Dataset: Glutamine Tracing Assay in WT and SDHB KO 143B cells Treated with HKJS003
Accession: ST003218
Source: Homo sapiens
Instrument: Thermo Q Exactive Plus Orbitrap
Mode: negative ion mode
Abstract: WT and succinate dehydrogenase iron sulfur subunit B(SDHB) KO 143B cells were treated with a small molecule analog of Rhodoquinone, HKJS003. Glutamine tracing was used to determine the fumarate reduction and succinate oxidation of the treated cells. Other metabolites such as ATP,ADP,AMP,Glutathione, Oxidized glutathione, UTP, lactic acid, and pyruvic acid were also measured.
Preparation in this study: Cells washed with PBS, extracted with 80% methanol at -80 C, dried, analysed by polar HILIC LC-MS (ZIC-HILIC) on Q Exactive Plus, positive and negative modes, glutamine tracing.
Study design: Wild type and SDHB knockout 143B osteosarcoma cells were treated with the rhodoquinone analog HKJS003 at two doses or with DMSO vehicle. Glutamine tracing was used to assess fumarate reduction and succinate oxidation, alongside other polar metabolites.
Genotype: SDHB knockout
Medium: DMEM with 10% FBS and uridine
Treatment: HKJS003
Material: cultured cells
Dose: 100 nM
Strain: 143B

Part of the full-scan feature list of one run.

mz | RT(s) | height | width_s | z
377.033 | 702 | 1.1e5 | 33 | -
253.040 | 702 | 8.8e4 | 20 | -
160.892 | 702 | 6.3e4 | 55 | -
79.029 | 702 | 5.8e4 | 6 | -
376.035 | 702 | 3.9e5 | 35 | -
370.021 | 703 | 4.9e5 | 35 | -
407.010 | 703 | 1.7e5 | 39 | -
408.007 | 703 | 1.1e5 | 38 | 1
170.996 | 706 | 9.3e4 | 61 | -
199.073 | 706 | 9.0e4 | 7 | -
180.077 | 706 | 8.4e4 | 16 | -
118.004 | 706 | 8.0e4 | 6 | -
170.046 | 706 | 7.7e4 | 6 | -
212.057 | 706 | 7.6e4 | 7 | -
309.958 | 706 | 7.6e4 | 16 | -
123.030 | 706 | 6.8e4 | 10 | -
117.045 | 706 | 6.2e4 | 10 | -
188.093 | 706 | 5.6e4 | 10 | -
143.915 | 707 | 1.4e5 | 86 | -
218.068 | 707 | 6.5e4 | 13 | -
97.003 | 707 | 5.6e4 | 10 | -
401.993 | 709 | 1.2e5 | 40 | -
213.149 | 710 | 5.8e4 | 61 | -
601.011 | 712 | 8.9e4 | 13 | 1
521.984 | 713 | 2.2e5 | 17 | 1
112.936 | 713 | 9.4e4 | 62 | -
525.972 | 713 | 6.8e4 | 17 | -
143.035 | 715 | 7.8e4 | 7 | -
104.024 | 715 | 7.3e4 | 22 | -
172.070 | 715 | 6.2e4 | 7 | -
223.074 | 715 | 6.0e4 | 7 | -
141.066 | 715 | 5.6e4 | 7 | -
227.105 | 715 | 5.4e4 | 4 | -
524.975 | 716 | 1.1e5 | 18 | -
136.990 | 716 | 7.5e4 | 120 | -
161.913 | 716 | 5.8e4 | 48 | -
543.952 | 716 | 5.8e4 | 19 | -
131.083 | 718 | 1.7e5 | 4 | -
159.893 | 718 | 5.6e4 | 16 | -
85.998 | 718 | 5.5e4 | 6 | -
216.853 | 720 | 2.0e5 | 28 | -
294.831 | 720 | 1.1e5 | 22 | 1
176.941 | 720 | 6.8e4 | 48 | -
224.916 | 720 | 5.8e4 | 48 | -
92.928 | 720 | 5.5e4 | 16 | -
155.070 | 722 | 5.9e4 | 38 | -
136.949 | 723 | 1.1e5 | 64 | -
162.959 | 723 | 7.5e4 | 48 | -
238.910 | 723 | 5.7e4 | 59 | -
350.861 | 725 | 1.1e5 | 28 | 1
136.961 | 725 | 7.4e4 | 65 | -
216.928 | 728 | 2.0e5 | 110 | -
117.045 | 728 | 5.7e4 | 16 | -
117.020 | 729 | 1.7e5 | 13 | -
94.003 | 729 | 1.7e5 | 12 | -
74.992 | 729 | 1.5e5 | 59 | -
104.024 | 729 | 8.5e4 | 17 | -
196.910 | 729 | 7.5e4 | 36 | -
170.046 | 729 | 7.2e4 | 20 | -
94.040 | 729 | 6.7e4 | 19 | -
84.019 | 729 | 6.6e4 | 19 | -
180.077 | 729 | 6.5e4 | 17 | -
143.035 | 729 | 6.5e4 | 9 | -
188.093 | 729 | 6.4e4 | 30 | -
155.045 | 729 | 6.1e4 | 16 | -
174.041 | 729 | 5.9e4 | 13 | -
79.029 | 729 | 5.8e4 | 17 | -
168.041 | 729 | 5.6e4 | 12 | -
273.883 | 731 | 1.6e5 | 47 | -
217.073 | 731 | 9.6e4 | 19 | -
162.030 | 731 | 8.5e4 | 48 | -
220.084 | 731 | 7.1e4 | 6 | -
123.030 | 731 | 6.8e4 | 28 | -
118.004 | 731 | 6.1e4 | 17 | -
144.110 | 731 | 5.8e4 | 19 | -
172.070 | 731 | 5.6e4 | 26 | -
140.071 | 731 | 5.5e4 | 25 | -
201.089 | 731 | 5.5e4 | 12 | -
163.050 | 731 | 5.4e4 | 9 | -
485.200 | 731 | 8.4e4 | 16 | 1
131.083 | 734 | 1.9e5 | 26 | -
113.060 | 734 | 7.0e4 | 171 | -
122.966 | 735 | 5.7e4 | 12 | -
117.019 | 736 | 1.7e5 | 7 | -
115.014 | 736 | 7.8e4 | 41 | -
219.088 | 736 | 7.8e4 | 38 | -
80.010 | 736 | 7.4e4 | 245 | -
132.039 | 736 | 7.2e4 | 38 | -
215.093 | 736 | 7.1e4 | 38 | -
212.057 | 736 | 7.0e4 | 27 | -
207.088 | 736 | 6.7e4 | 16 | -
115.029 | 736 | 6.5e4 | 10 | -
182.047 | 736 | 6.1e4 | 6 | -
187.073 | 736 | 6.1e4 | 12 | -
164.065 | 736 | 6.0e4 | 20 | -
97.003 | 736 | 5.8e4 | 6 | -
118.932 | 738 | 6.8e4 | 40 | -
116.042 | 738 | 5.5e4 | 38 | -
319.064 | 741 | 1.2e5 | 13 | -
154.946 | 741 | 1.2e5 | 82 | -
203.088 | 741 | 1.1e5 | 23 | -
287.039 | 741 | 6.7e4 | 19 | -
265.057 | 741 | 2.5e5 | 18 | 1
185.090 | 742 | 1.6e5 | 17 | -
313.186 | 742 | 1.4e5 | 14 | 1
115.920 | 742 | 1.1e5 | 19 | -
100.932 | 742 | 9.5e4 | 14 | -
143.035 | 742 | 8.9e4 | 27 | -
146.965 | 742 | 6.9e4 | 16 | -
167.057 | 742 | 5.5e4 | 42 | -
135.067 | 744 | 1.2e5 | 40 | -
385.016 | 744 | 6.5e4 | 16 | -
85.998 | 744 | 5.8e4 | 56 | -
146.101 | 746 | 2.6e5 | 20 | -
218.068 | 746 | 6.9e4 | 30 | -
201.089 | 746 | 5.9e4 | 9 | -
106.036 | 746 | 5.7e4 | 9 | -
235.953 | 748 | 1.0e5 | 63 | -
115.021 | 748 | 6.7e4 | 13 | -
159.527 | 749 | 1.5e5 | 10 | -
117.020 | 749 | 1.4e5 | 29 | -
329.094 | 749 | 1.2e5 | 10 | -
440.022 | 749 | 1.0e5 | 13 | 1
462.004 | 749 | 6.8e4 | 13 | 1
313.082 | 749 | 5.4e4 | 10 | -
342.044 | 750 | 3.4e5 | 11 | -
312.085 | 750 | 5.5e4 | 6 | -
325.080 | 751 | 4.6e5 | 10 | -
110.024 | 751 | 3.9e5 | 16 | -
330.097 | 751 | 3.0e5 | 10 | -
326.076 | 751 | 2.4e5 | 10 | -
331.093 | 751 | 1.8e5 | 10 | -
216.051 | 751 | 1.6e5 | 11 | -
328.090 | 751 | 1.3e5 | 11 | -
445.942 | 751 | 6.7e4 | 13 | -
444.943 | 751 | 6.6e4 | 13 | -
441.944 | 751 | 6.5e4 | 11 | 1
419.988 | 751 | 4.2e5 | 9 | 1
364.027 | 751 | 6.6e4 | 13 | 1
307.068 | 752 | 1.9e5 | 10 | 1
131.083 | 752 | 1.8e5 | 4 | -
447.943 | 752 | 1.0e5 | 11 | 1
308.066 | 752 | 9.6e4 | 10 | -
284.041 | 752 | 7.5e4 | 10 | -
323.073 | 752 | 7.5e4 | 10 | -
456.127 | 752 | 7.2e4 | 11 | 1
220.084 | 755 | 7.6e4 | 13 | -
207.088 | 755 | 7.1e4 | 7 | -
84.019 | 755 | 6.3e4 | 7 | -
141.066 | 755 | 6.1e4 | 32 | -
164.065 | 755 | 6.0e4 | 10 | -
131.083 | 757 | 1.8e5 | 16 | -
154.069 | 757 | 7.2e4 | 24 | -
172.070 | 757 | 6.1e4 | 16 | -
180.077 | 757 | 5.7e4 | 7 | -
111.044 | 757 | 5.7e4 | 9 | -
182.046 | 757 | 5.3e4 | 7 | -
155.070 | 759 | 5.5e4 | 22 | -
72.008 | 761 | 6.8e4 | 161 | -
313.931 | 762 | 5.9e4 | 36 | -
173.118 | 764 | 7.1e4 | 61 | -
140.034 | 764 | 5.7e4 | 14 | -
119.034 | 764 | 5.6e4 | 16 | -
200.173 | 764 | 5.3e4 | 32 | -
196.910 | 769 | 8.5e4 | 145 | -
156.077 | 769 | 6.8e4 | 19 | -
174.101 | 769 | 5.4e4 | 12 | -
195.086 | 771 | 2.5e5 | 20 | -
293.064 | 772 | 1.4e5 | 19 | -
369.198 | 772 | 5.3e4 | 14 | 1
132.039 | 774 | 6.6e4 | 22 | -
315.046 | 774 | 6.5e4 | 20 | -
271.082 | 774 | 6.0e4 | 21 | -
178.059 | 775 | 5.4e4 | 12 | -
235.079 | 776 | 7.6e4 | 20 | -
92.928 | 778 | 5.7e4 | 26 | -
117.020 | 780 | 3.1e5 | 9 | -
228.089 | 780 | 2.7e5 | 12 | 1
196.062 | 780 | 2.4e5 | 12 | -
225.089 | 780 | 2.0e5 | 29 | -
229.084 | 780 | 1.9e5 | 3 | -
155.035 | 780 | 1.7e5 | 10 | -
143.035 | 780 | 1.6e5 | 10 | -
230.105 | 780 | 1.6e5 | 10 | -
241.084 | 780 | 1.5e5 | 13 | -
226.073 | 780 | 1.5e5 | 10 | -
244.084 | 780 | 1.4e5 | 8 | -
242.105 | 780 | 1.4e5 | 10 | -
182.047 | 780 | 1.3e5 | 10 | -
190.062 | 780 | 1.3e5 | 12 | -
118.004 | 780 | 1.3e5 | 10 | -
230.068 | 780 | 1.3e5 | 10 | -
218.104 | 780 | 1.2e5 | 17 | -
117.045 | 780 | 1.2e5 | 10 | -
122.071 | 780 | 1.1e5 | 10 | -
227.105 | 780 | 1.1e5 | 3 | -
146.046 | 780 | 1.1e5 | 10 | -
189.041 | 780 | 1.1e5 | 19 | -
207.088 | 780 | 1.0e5 | 16 | -
220.084 | 780 | 1.0e5 | 10 | -
